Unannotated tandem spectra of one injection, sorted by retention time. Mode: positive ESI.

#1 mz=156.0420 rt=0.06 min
[
55.9351,33
72.9378,520
73.9381,29
74.0970,161
74.9383,22
90.9481,216
108.9584,66
113.9639,784
114.9660,45
115.9641,55
130.0628,126
131.9743,511
132.9589,43
132.9767,59
133.9747,46
134.1739,19
146.9616,22
149.9841,34
156.0420,1000
]

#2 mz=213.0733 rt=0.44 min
[
56.9654,678
57.9952,404
70.0659,564
71.0499,454
84.9603,1000
113.0346,800
116.0707,523
153.0181,816
163.1712,444
166.0861,908
173.0131,419
184.0969,603
187.0280,561
193.0390,757
197.0099,603
209.8142,462
]

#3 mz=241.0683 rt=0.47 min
[
58.0657,120
69.0342,82
84.0813,127
122.1085,103
138.0912,148
182.0796,89
196.1331,92
202.0633,86
238.1654,108
241.0683,1000
]

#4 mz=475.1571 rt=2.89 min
[
54.0706,58
77.9125,57
81.9507,56
87.9146,56
92.9339,59
109.9835,56
161.0406,67
205.0475,95
248.0649,168
250.0803,253
350.2632,74
445.1488,156
475.1550,1000
]

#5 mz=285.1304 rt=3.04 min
[
68.9627,36
95.0500,36
126.0111,400
135.0439,53
153.0185,64
161.0594,73
163.0389,935
164.0435,41
165.0179,199
167.0334,52
174.9862,111
180.9200,40
181.0659,260
183.0286,324
225.0904,73
229.0858,1000
230.0403,91
230.0889,71
239.1435,35
253.0865,138
257.0808,351
285.1317,162
]

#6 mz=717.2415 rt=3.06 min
[
68.8884,40
69.0346,50
85.0288,124
97.0294,45
140.0683,313
175.0363,425
187.9437,57
205.0470,1000
279.0857,84
294.0859,131
325.1041,631
346.8832,60
415.1364,203
552.5704,48
]

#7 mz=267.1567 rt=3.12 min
[
56.9656,94
71.0500,62
71.9607,48
105.0336,117
159.8842,45
227.0576,67
234.0919,122
249.1112,89
267.1565,1000
]

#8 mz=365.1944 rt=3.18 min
[
86.9062,56
91.0547,65
105.1032,55
183.1161,68
291.1582,81
312.2316,115
330.2428,78
347.1844,88
348.2541,154
365.1939,1000
]

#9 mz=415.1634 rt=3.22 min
[
227.0587,275
245.0694,1000
246.0730,50
263.0800,699
264.0835,37
268.0853,46
415.1635,271
]

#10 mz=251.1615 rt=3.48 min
[
56.9655,8
67.0547,7
81.0338,11
81.0705,7
95.0494,7
104.1079,7
121.1009,7
131.0853,8
159.1169,9
187.1473,8
195.1164,9
199.0645,15
201.0793,12
205.1210,7
211.0633,22
217.0747,12
229.0744,326
233.1166,9
233.1535,7
247.0851,186
251.1614,1000
]

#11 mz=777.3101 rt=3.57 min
[
55.9802,44
65.9369,44
129.9725,46
159.0414,1000
175.0369,455
205.0482,61
397.1612,165
545.9041,52
777.3148,62
]

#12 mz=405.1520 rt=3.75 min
[
95.9604,22
97.9360,23
137.0593,36
147.0440,30
151.0392,70
161.0590,38
167.0699,61
181.0502,39
387.1788,107
405.1468,1000
]

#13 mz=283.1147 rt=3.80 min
[
107.0498,473
131.0497,630
193.1013,303
195.0813,551
223.0748,1000
237.1640,677
241.1199,472
255.1004,549
265.1206,694
]

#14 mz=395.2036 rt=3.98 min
[
107.0497,72
149.8664,62
373.2081,61
395.2025,1000
]

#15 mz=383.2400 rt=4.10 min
[
81.0707,19
121.0285,201
123.0418,27
137.0595,60
167.0674,26
184.0527,40
195.0991,33
202.0621,42
217.0857,234
218.0887,32
308.8297,22
365.1931,88
383.2407,1000
]

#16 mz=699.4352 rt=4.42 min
[
229.0742,73
241.1108,24
247.0858,40
251.0954,27
259.1209,29
269.1059,198
287.1165,81
333.1733,67
351.1840,154
369.1949,1000
370.1986,84
387.2053,518
388.2098,52
410.2224,39
]

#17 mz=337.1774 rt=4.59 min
[
79.0550,637
81.0702,482
93.0703,468
95.0496,512
95.0860,690
105.0704,550
107.0858,734
119.0854,617
121.1015,443
133.1014,849
137.0959,444
143.0847,526
147.1166,613
179.1041,449
245.1903,556
272.2092,459
273.1853,914
290.1834,779
290.2182,688
291.1922,594
318.2133,857
319.1896,1000
]

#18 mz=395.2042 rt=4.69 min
[
52.0369,111
107.0496,1000
118.1194,131
139.0386,530
165.0180,599
179.0339,288
183.0289,635
237.1112,156
289.0691,259
301.0697,813
319.9594,177
355.1876,584
]

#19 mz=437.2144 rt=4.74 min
[
91.0547,144
95.0858,72
199.2138,51
209.0779,149
213.0920,82
233.1143,55
267.1187,70
320.1546,60
370.7394,60
437.2114,1000
]

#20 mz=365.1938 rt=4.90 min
[
71.0498,46
71.0863,73
91.0545,72
95.0863,73
107.0853,59
109.0263,116
109.0648,51
109.1017,54
126.0528,118
135.0801,57
147.0801,53
149.0956,67
152.0787,46
153.0524,111
229.0393,53
240.2320,61
262.2152,60
268.8014,50
301.1808,57
307.2721,79
347.1850,103
365.1931,1000
]

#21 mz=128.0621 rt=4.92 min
[
55.0550,75
57.0211,34
57.0341,43
67.0550,67
69.0706,62
71.0500,54
81.0706,93
83.0860,47
85.0072,55
85.0654,53
86.9562,41
109.0289,48
109.9781,37
128.0621,1000
]

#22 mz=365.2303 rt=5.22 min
[
57.0706,41
91.0545,33
95.0861,35
105.9646,32
107.0856,37
109.1016,43
121.1016,51
123.0056,40
123.0818,35
123.1164,30
147.0804,31
159.1172,40
208.9810,34
211.0937,40
291.1939,65
347.1839,42
347.2205,64
365.2303,1000
]

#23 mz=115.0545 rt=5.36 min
[
55.0550,35
55.9353,80
56.9656,92
69.0707,99
70.0658,41
71.0298,167
72.0286,40
72.0814,75
72.9378,943
73.9382,107
74.9383,157
80.0350,52
90.9482,448
91.9485,64
92.9484,103
96.0895,25
97.0652,25
98.0970,25
101.9305,22
108.9585,108
115.0545,1000
]

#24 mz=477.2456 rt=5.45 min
[
81.0704,93
83.0189,72
93.0706,84
95.0861,90
249.1120,193
263.0429,80
310.2365,89
346.2697,84
477.2437,1000
]

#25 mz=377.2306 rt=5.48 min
[
83.1015,40
91.0548,108
99.0567,35
105.0339,41
107.0862,50
131.0499,43
137.0596,53
253.0847,36
286.0837,100
335.2213,76
345.1692,53
377.2298,1000
]

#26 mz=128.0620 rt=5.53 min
[
55.0549,37
57.0708,34
67.0549,57
69.0706,21
81.0702,49
85.0075,40
85.0654,31
86.9562,29
103.9733,23
128.0622,1000
]

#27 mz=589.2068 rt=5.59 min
[
137.0597,411
151.0754,48
161.0598,211
163.0752,89
175.0753,144
177.0908,112
189.0547,1000
189.0905,144
190.0586,53
201.0547,79
201.0910,42
203.0696,61
205.0495,145
247.0599,277
265.0859,75
293.1163,98
297.1122,139
311.1276,48
313.1434,71
315.1220,68
325.1433,148
343.1544,120
]

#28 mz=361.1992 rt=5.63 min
[
55.0551,32
70.0757,31
81.0706,43
81.9164,34
107.0868,34
133.1014,41
183.8001,46
186.1039,171
187.0752,206
219.1015,1000
225.0727,50
231.1019,39
269.1544,65
300.8492,43
301.1799,127
329.1761,130
361.1986,616
]

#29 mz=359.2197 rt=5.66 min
[
57.0706,58
60.0450,33
95.0858,32
107.0862,30
109.1017,38
119.0855,37
121.1017,51
145.1007,63
147.1162,29
188.0290,29
196.7879,31
197.1313,30
214.8712,28
225.1626,33
239.1037,31
243.1380,29
253.1944,86
265.0739,30
299.1999,76
316.2290,31
341.2054,83
359.2179,1000
]

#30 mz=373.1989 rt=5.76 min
[
69.8816,65
75.0526,57
107.0492,180
268.1807,64
276.2768,63
331.1889,82
373.1971,1000
]

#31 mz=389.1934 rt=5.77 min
[
345.2047,74
389.1921,1000
]

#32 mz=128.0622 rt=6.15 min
[
54.9448,22
55.0550,41
57.0706,30
67.0550,48
69.0704,30
81.0704,61
83.0495,46
85.0074,65
109.1015,54
118.9676,26
128.0621,1000
]

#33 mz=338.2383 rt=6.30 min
[
54.9758,42
55.0552,48
69.0705,66
81.0705,125
93.0702,60
95.0859,107
97.1016,76
97.1221,55
99.0805,53
107.0856,50
119.0857,54
121.1011,58
125.0968,52
151.1110,63
161.1329,58
161.8502,51
174.2265,52
281.2386,50
297.1462,66
334.9184,67
338.2383,1000
]

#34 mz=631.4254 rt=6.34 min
[
317.1784,302
318.1829,21
335.1891,1000
336.1930,84
353.1996,259
358.2056,65
]

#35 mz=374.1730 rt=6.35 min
[
305.1507,131
331.1351,39
333.1459,1000
334.1490,110
351.1569,94
]

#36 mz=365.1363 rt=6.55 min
[
67.0550,77
79.0548,71
81.0706,61
99.0813,81
142.1687,74
224.7662,62
281.2348,59
333.2045,88
365.1355,1000
]

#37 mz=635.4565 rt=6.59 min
[
53.0154,49
128.8647,61
217.8623,73
284.1862,78
319.1943,459
337.2045,1000
338.2071,138
355.2143,344
356.2135,81
487.2123,75
525.2061,74
]

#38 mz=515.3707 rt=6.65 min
[
234.0520,64
251.2870,65
267.0878,63
367.4341,73
515.3723,1000
]

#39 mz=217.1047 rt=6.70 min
[
50.9766,35
82.9765,34
95.0859,50
96.9643,45
119.0861,87
133.1014,56
157.1004,51
167.8663,42
171.1167,78
173.1333,50
217.1045,1000
]

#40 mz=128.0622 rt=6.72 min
[
55.0549,59
69.0704,37
81.0702,45
83.0498,45
85.0074,148
109.1012,65
118.9677,44
128.0621,1000
]

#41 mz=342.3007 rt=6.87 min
[
95.0857,1000
103.8828,778
133.1012,728
149.1300,722
160.1398,736
173.1168,662
239.8604,640
278.0016,670
301.1423,826
329.0050,714
]

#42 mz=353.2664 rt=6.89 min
[
67.0550,99
69.0707,49
71.0858,46
81.0703,106
95.0857,103
109.1013,77
121.1014,54
123.1168,54
142.1029,51
159.1167,54
228.8195,46
353.2657,1000
]

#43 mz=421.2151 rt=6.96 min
[
81.0704,21
239.1057,45
339.1643,24
357.1733,31
375.1832,162
393.1945,1000
394.1977,80
398.2009,39
411.2049,68
416.2107,133
]

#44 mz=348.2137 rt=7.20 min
[
83.0867,78
95.0863,77
96.0891,54
113.0068,56
176.0682,207
218.0789,321
232.0934,85
257.1913,78
348.2158,1000
]

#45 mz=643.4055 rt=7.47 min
[
82.0331,31
93.0701,31
149.1336,38
270.2797,29
341.1786,47
359.1887,485
360.1928,41
377.1999,437
378.2002,50
391.1794,36
395.2099,1000
396.2131,97
402.7039,37
413.2216,47
418.2296,35
488.3260,33
608.8602,29
626.7917,33
643.4115,36
]

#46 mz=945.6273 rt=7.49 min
[
163.0002,42
359.1888,481
377.1999,470
378.2067,53
395.2104,1000
396.2134,107
413.2204,62
418.2260,53
643.4069,68
661.4105,69
]

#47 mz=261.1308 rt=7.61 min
[
121.1011,70
147.1175,52
163.1117,88
219.1738,106
243.2092,67
261.1299,1000
]

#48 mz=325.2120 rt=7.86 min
[
64.9638,71
71.0863,83
79.1117,75
94.8698,80
107.8659,72
123.9644,84
289.2157,72
325.2106,1000
]

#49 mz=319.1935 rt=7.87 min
[
51.9545,106
55.9305,108
56.9655,108
57.0709,120
109.1017,155
192.2102,152
206.1050,162
255.2115,148
273.2209,307
301.2155,155
319.1928,1000
]

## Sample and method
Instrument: Q Exactive
Run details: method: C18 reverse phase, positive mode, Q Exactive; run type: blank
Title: ONR Primary - Stool and Plasma
Accession: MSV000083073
